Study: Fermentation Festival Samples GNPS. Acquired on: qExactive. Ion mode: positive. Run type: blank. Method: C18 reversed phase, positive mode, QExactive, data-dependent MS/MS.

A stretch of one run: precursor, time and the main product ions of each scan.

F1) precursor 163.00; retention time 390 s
Peak m/z	relative abundance
105.0338	23
116.9663	23
117.0701	3
130.0653	3
132.0808	6
139.9820	100
145.0648	11

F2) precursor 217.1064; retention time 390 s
Peak m/z	relative abundance
101.0600	7
111.0443	43
129.0546	8
129.0697	17
155.0700	70
173.0804	72
199.0958	5
217.1051	100

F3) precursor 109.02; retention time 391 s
Peak m/z	relative abundance
109.0651	56
109.0763	100
109.1014	72

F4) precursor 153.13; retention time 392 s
Peak m/z	relative abundance
100.0141	4
101.0107	18
107.0489	3
107.0858	35
109.1012	47
111.0443	15
111.0807	5
111.9687	50
117.9596	15
125.0597	17
129.9790	15
135.0807	3
135.1167	39
135.9703	6
140.9754	5
153.1271	100

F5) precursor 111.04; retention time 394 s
Peak m/z	relative abundance
102.9567	100

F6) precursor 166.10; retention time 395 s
Peak m/z	relative abundance
115.9644	4
124.0870	100
125.0710	7
142.9668	12
142.9777	3
148.1120	18
166.0973	44

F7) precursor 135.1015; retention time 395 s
Peak m/z	relative abundance
105.0700	5
107.0494	16
107.0858	100
109.0651	4

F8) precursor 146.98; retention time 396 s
Peak m/z	relative abundance
105.9540	12
119.0857	3
123.9644	100
124.0148	12
146.9800	3

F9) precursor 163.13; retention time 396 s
Peak m/z	relative abundance
105.0340	37
105.0697	3
106.0651	3
107.0707	4
116.9663	35
117.0698	2
132.0809	10
135.0802	3
139.9820	100
145.0647	17

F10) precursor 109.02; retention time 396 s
Peak m/z	relative abundance
109.0651	41
109.0763	100
109.1014	74

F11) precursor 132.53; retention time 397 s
Peak m/z	relative abundance
100.0146	5
105.0702	20
115.9645	5
117.9596	100
118.9676	24

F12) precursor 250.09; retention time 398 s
Peak m/z	relative abundance
105.0338	22
204.0806	18
222.0910	3
232.0754	100

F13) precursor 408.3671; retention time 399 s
Peak m/z	relative abundance
107.0709	6
113.1009	4
133.0858	100
151.0965	11
177.1122	23
195.1220	49
391.3408	7

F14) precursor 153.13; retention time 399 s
Peak m/z	relative abundance
101.0114	14
107.0856	32
109.0649	4
109.1013	37
111.0443	14
111.0807	6
111.9685	42
117.9598	16
118.9674	4
125.0596	11
125.0961	4
129.9792	6
130.0164	4
135.1167	35
135.9694	6
153.1272	100

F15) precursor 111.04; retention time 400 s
Peak m/z	relative abundance
102.9569	100
106.0153	94
106.9242	70

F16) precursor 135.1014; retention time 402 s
Peak m/z	relative abundance
105.0702	7
107.0493	17
107.0858	100

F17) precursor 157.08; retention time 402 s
Peak m/z	relative abundance
101.0596	2
111.0801	2
111.1172	3
115.9643	75
121.1012	3
129.0703	2
133.9749	14
139.1117	9
157.0834	100

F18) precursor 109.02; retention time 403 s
Peak m/z	relative abundance
106.9623	100

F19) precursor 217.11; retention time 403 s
Peak m/z	relative abundance
111.0442	33
129.0540	7
129.0696	7
155.0700	83
173.0807	100
176.0843	7
197.9509	6

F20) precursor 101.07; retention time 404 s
Peak m/z	relative abundance
101.0353	5
101.0604	59
101.0713	100
101.0793	65
101.1155	5

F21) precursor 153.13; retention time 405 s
Peak m/z	relative abundance
101.0113	20
107.0857	32
109.1014	44
110.8963	4
111.0442	15
111.0805	9
111.9687	55
117.9595	36
121.0281	7
125.0601	5
125.0964	5
129.9788	17
135.0803	6
135.1167	48
135.9701	6
140.9754	7
153.1272	100

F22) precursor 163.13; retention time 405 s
Peak m/z	relative abundance
105.0338	37
105.1196	3
106.0654	5
107.0702	5
107.0850	4
116.9662	26
117.0703	6
132.0809	6
135.0809	5
139.9820	100
145.0645	24

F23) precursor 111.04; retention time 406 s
Peak m/z	relative abundance
102.9567	100
106.0147	39

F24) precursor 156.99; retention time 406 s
Peak m/z	relative abundance
111.1173	3
115.9643	100
116.9720	3
121.1012	3
133.9750	17
139.1114	5

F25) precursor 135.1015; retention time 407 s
Peak m/z	relative abundance
105.0702	8
107.0495	7
107.0858	100
119.0852	3

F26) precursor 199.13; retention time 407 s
Peak m/z	relative abundance
100.0759	50
111.1171	59
199.1300	100

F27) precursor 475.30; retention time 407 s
Peak m/z	relative abundance
251.0460	42
251.0708	2
307.1087	100
363.1713	82
363.2167	3

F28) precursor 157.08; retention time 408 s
Peak m/z	relative abundance
111.0803	1
111.1172	3
115.9642	68
121.1010	2
133.9754	14
136.9928	2
139.1119	6
157.0835	100

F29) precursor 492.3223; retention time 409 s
Peak m/z	relative abundance
251.0460	9
307.1086	37
363.1712	100
419.2333	10

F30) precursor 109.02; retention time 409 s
Peak m/z	relative abundance
103.4866	100

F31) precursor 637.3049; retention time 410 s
Peak m/z	relative abundance
147.1167	9
239.0465	7
295.1084	4
337.0230	48
393.0857	48
413.0544	3
469.1169	28
525.1794	100
581.2420	95
637.3053	3

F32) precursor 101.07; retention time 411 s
Peak m/z	relative abundance
100.7291	4
101.0603	42
101.0713	100
101.0794	71

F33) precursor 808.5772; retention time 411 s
Peak m/z	relative abundance
132.1398	3
146.9816	100
196.9212	3
293.7554	3
304.9678	3
314.1996	4
413.2321	3
467.2501	5
484.5404	3
603.5343	23
625.5206	31

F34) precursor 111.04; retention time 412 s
Peak m/z	relative abundance
102.9564	100

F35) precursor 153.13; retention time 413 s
Peak m/z	relative abundance
101.0112	22
107.0858	37
109.1011	30
111.0444	16
111.0808	8
111.9686	55
117.9597	29
118.9672	7
121.0290	4
125.0598	7
125.0964	6
129.9787	8
135.1169	51
135.9695	6
140.9756	6
153.1271	100

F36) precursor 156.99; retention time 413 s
Peak m/z	relative abundance
111.0802	2
115.9643	100
121.1008	2
129.0704	2
133.9752	16
139.1115	8

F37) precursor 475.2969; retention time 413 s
Peak m/z	relative abundance
251.0462	44
307.1088	100
363.1713	92

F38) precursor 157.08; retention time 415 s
Peak m/z	relative abundance
111.0810	2
111.1177	3
115.9642	100
133.9750	20
139.1117	7
157.0836	72

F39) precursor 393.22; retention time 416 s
Peak m/z	relative abundance
149.0231	17
150.0266	16
151.0282	10
255.0240	16
307.1349	10
309.1506	28
311.1657	12
325.1455	3
327.1609	26
329.1768	100
347.1871	65
365.1985	5

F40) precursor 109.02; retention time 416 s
Peak m/z	relative abundance
109.0652	41
109.0762	100
109.0840	14
109.1015	58

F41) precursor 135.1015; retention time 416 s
Peak m/z	relative abundance
105.0701	8
107.0493	19
107.0857	100
109.0651	6
128.0952	4

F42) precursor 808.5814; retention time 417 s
Peak m/z	relative abundance
109.1015	4
121.1014	3
135.1165	4
146.9816	100
265.2520	4
467.2522	8
603.5345	28
625.5158	39
749.5023	4

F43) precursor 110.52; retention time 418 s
Peak m/z	relative abundance
102.9562	100
106.0147	63

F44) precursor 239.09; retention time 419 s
Peak m/z	relative abundance
103.9788	4
105.0339	7
123.9572	5
163.0750	10
175.8269	5
185.9654	5
220.0362	4
239.0890	100

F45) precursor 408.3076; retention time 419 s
Peak m/z	relative abundance
108.0421	15
122.0579	15
130.1619	3
136.0733	17
137.0807	5
150.0889	27
164.1041	13
178.1202	32
185.1160	3
189.9146	4
192.1358	16
195.1222	3
206.1143	3
206.1514	24
221.1747	4
248.1613	7
250.1774	100
266.1713	4
270.9243	3

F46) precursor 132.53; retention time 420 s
Peak m/z	relative abundance
100.0143	4
101.0113	3
105.0701	9
115.9642	11
117.9596	100
118.9604	3
118.9675	23

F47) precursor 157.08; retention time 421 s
Peak m/z	relative abundance
111.1172	3
115.9642	100
133.9745	20
139.1118	6
157.0836	62

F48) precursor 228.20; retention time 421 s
Peak m/z	relative abundance
109.1016	100
116.0883	8
119.0856	19
119.9750	17
123.1168	14
133.1010	37
137.0957	11
147.1166	13
151.1119	8
151.1482	9
163.9652	14
175.1479	94
193.1582	32
213.1086	9

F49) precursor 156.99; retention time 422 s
Peak m/z	relative abundance
111.0802	2
115.9642	100
129.0694	3
133.9749	20
139.1119	5

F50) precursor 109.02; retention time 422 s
Peak m/z	relative abundance
101.2914	100

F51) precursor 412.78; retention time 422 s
Peak m/z	relative abundance
163.0154	7
301.1398	26
321.2100	35
339.2198	100
340.2223	6
340.9436	4
357.2281	8
